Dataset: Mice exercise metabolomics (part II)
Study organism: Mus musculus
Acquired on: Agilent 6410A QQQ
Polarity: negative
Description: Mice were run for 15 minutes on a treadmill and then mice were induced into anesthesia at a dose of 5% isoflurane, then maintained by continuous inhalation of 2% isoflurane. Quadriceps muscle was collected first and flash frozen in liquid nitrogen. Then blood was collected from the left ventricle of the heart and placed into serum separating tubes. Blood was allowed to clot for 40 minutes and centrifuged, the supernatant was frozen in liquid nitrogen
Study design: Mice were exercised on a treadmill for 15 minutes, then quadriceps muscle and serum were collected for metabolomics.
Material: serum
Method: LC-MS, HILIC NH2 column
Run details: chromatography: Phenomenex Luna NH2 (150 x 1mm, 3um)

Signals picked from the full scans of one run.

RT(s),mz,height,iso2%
1596,214.918,1.9e3,-
1596,313.913,1.6e3,-
1596,325.024,1.3e3,-
1596,174.063,1.1e3,-
1597,314.911,2.4e3,-
1598,331.927,1.3e3,-
1598,198.961,1.0e3,-
1598,461.271,8.8e2,-
1599,214.922,2.1e3,-
1599,160.850,1.5e3,-
1599,260.925,1.4e3,-
1599,338.904,1.2e3,-
1599,440.880,9.7e2,-
1600,192.079,8.1e2,-
1601,155.953,2.2e3,-
1601,208.080,2.0e3,-
1601,162.847,1.4e3,-
1601,285.056,1.2e3,-
1604,209.940,2.5e3,-
1604,260.928,1.1e3,-
1605,297.830,2.6e3,-
1605,257.930,2.2e3,-
1605,314.914,2.0e3,-
1605,283.272,1.7e3,-
1605,221.849,1.5e3,-
1606,176.051,2.5e3,-
1606,310.908,2.2e3,-
1606,174.067,1.5e3,-
1606,209.073,1.2e3,-
1606,289.917,1.0e3,-
1606,199.810,1.0e3,-
1606,268.907,9.1e2,-
1606,234.005,9.0e2,-
1606,479.269,8.0e2,-
1607,208.078,2.2e3,-
1607,156.951,1.5e3,-
1607,293.897,9.0e2,-
1607,504.289,8.9e2,-
1608,287.918,2.3e3,-
1608,505.280,1.4e3,-
1608,290.914,1.1e3,-
1608,327.023,9.5e2,-
1608,335.803,8.5e2,-
1609,335.912,1.4e3,-
1609,192.077,1.3e3,-
1609,460.240,1.1e3,-
1609,447.276,1.0e3,-
1610,196.912,1.6e3,-
1610,416.276,1.3e3,-
1610,423.280,1.0e3,-
1611,315.263,1.1e3,-
1611,434.303,9.1e2,-
1611,289.109,9.1e2,-
1611,530.318,8.7e2,-
1611,527.289,8.0e2,-
1612,156.956,1.8e3,-
1612,470.263,1.6e3,-
1612,513.301,1.3e3,-
1612,276.940,1.2e3,-
1612,280.993,1.2e3,-
1612,253.025,1.1e3,-
1612,194.944,1.0e3,-
1612,293.901,9.7e2,-
1612,446.253,9.3e2,-
1612,230.924,8.1e2,-
1613,449.297,1.8e3,-
1613,194.914,1.6e3,-
1613,221.852,1.5e3,-
1613,444.249,1.4e3,-
1613,661.376,1.3e3,-
1613,177.050,1.3e3,-
1613,230.993,7.9e2,-
1613,304.175,7.6e2,-
1614,297.833,2.4e3,-
1614,299.828,2.0e3,-
1614,330.986,1.9e3,-
1614,515.287,1.5e3,75
1614,529.294,1.2e3,-
1614,499.288,1.1e3,-
1614,116.969,1.1e3,-
1614,519.282,1.1e3,-
1614,259.827,9.3e2,-
1614,502.268,9.2e2,-
1615,285.107,1.9e3,-
1615,171.146,1.6e3,-
1615,263.061,1.3e3,-
1615,390.259,1.2e3,-
1615,663.358,1.1e3,-
1616,194.920,1.8e3,-
1616,209.076,1.4e3,-
1616,250.991,1.2e3,-
1617,461.285,2.0e3,-
1617,477.272,1.8e3,-
1617,259.928,1.2e3,-
1617,478.268,1.1e3,-
1617,475.300,1.0e3,-
1617,458.226,8.2e2,-
1617,338.899,8.1e2,-
1618,199.177,1.8e3,-
1618,501.271,1.8e3,-
1618,380.986,1.6e3,-
1618,444.979,1.6e3,-
1618,274.062,1.5e3,-
1618,256.243,1.2e3,-
1618,637.354,1.1e3,-
1618,607.388,9.8e2,-
1618,480.977,9.3e2,-
1618,486.260,9.2e2,-
1618,199.814,9.1e2,-
1618,377.096,8.1e2,-
1618,545.295,7.9e2,-
1619,219.853,2.1e3,-
1619,339.043,1.9e3,-
1619,221.848,1.4e3,-
1619,544.972,1.4e3,-
1619,581.373,1.3e3,-
1619,494.978,1.3e3,-
1619,594.965,1.2e3,-
1619,473.285,1.0e3,-
1619,490.295,9.7e2,-
1619,234.009,8.5e2,-
1619,236.188,8.1e2,-
1620,174.066,1.6e3,-
1620,327.024,1.1e3,-
1620,160.849,1.1e3,-
1620,460.244,9.3e2,-
1620,479.273,9.2e2,-
1620,396.868,8.6e2,-
1620,370.878,8.2e2,-
1620,705.997,8.0e2,-
1620,334.151,7.8e2,-
1621,644.963,1.2e3,-
1621,636.361,1.0e3,-
1621,407.286,1.0e3,-
1621,434.303,9.4e2,-
1621,316.070,8.5e2,-
1621,491.273,7.9e2,-
1622,447.280,1.2e3,-
1623,271.165,1.7e3,-
1623,266.155,9.6e2,-
1623,694.960,9.0e2,-
1624,473.279,1.1e3,-
1624,313.911,9.9e2,-
1624,275.111,9.2e2,-
1625,235.188,2.6e3,-
1625,287.917,2.0e3,-
1625,530.325,9.7e2,-
1625,485.276,9.2e2,-
1625,472.255,7.8e2,-
1626,59.019,1.2e3,-
1626,284.274,1.2e3,-
1626,241.222,9.2e2,-
1627,297.829,2.4e3,-
1627,197.814,1.7e3,-
1627,214.920,1.6e3,-
1627,196.910,1.5e3,-
1627,517.282,9.5e2,-
1627,199.811,8.9e2,-
1627,490.293,8.2e2,-
1628,194.917,2.0e3,-
1628,377.092,9.7e2,-
1628,432.266,7.7e2,-
1629,299.826,1.8e3,-
1629,274.888,9.6e2,-
1629,290.911,9.0e2,-
1629,195.040,8.9e2,-
1629,293.185,8.6e2,-
1629,270.947,8.6e2,-
1630,635.362,2.0e3,-
1630,219.853,1.9e3,-
1630,177.049,1.2e3,-
1630,289.916,9.8e2,-
1630,463.280,9.5e2,-
1630,211.069,9.4e2,-
1630,331.116,8.7e2,-
1630,380.983,8.3e2,-
1631,234.011,9.6e2,-
1632,195.817,1.5e3,-
1632,465.293,8.5e2,-
1633,337.905,1.0e3,-
1633,352.861,9.9e2,-
1633,162.845,9.8e2,-
1633,435.286,8.9e2,-
1633,275.111,8.4e2,-
1634,134.901,2.2e3,-
1634,341.039,9.3e2,-
1634,494.973,8.9e2,-
1634,502.264,8.8e2,-
1635,208.078,2.2e3,-
1635,129.098,1.1e3,-
1635,259.924,8.9e2,-
1635,432.273,8.7e2,-
1636,327.023,1.3e3,-
1636,212.937,1.0e3,-
1636,144.073,7.7e2,-
1637,663.355,9.1e2,-
1638,274.059,1.8e3,-
1638,121.035,1.0e3,-
1638,504.283,1.0e3,-
1638,331.110,9.8e2,-
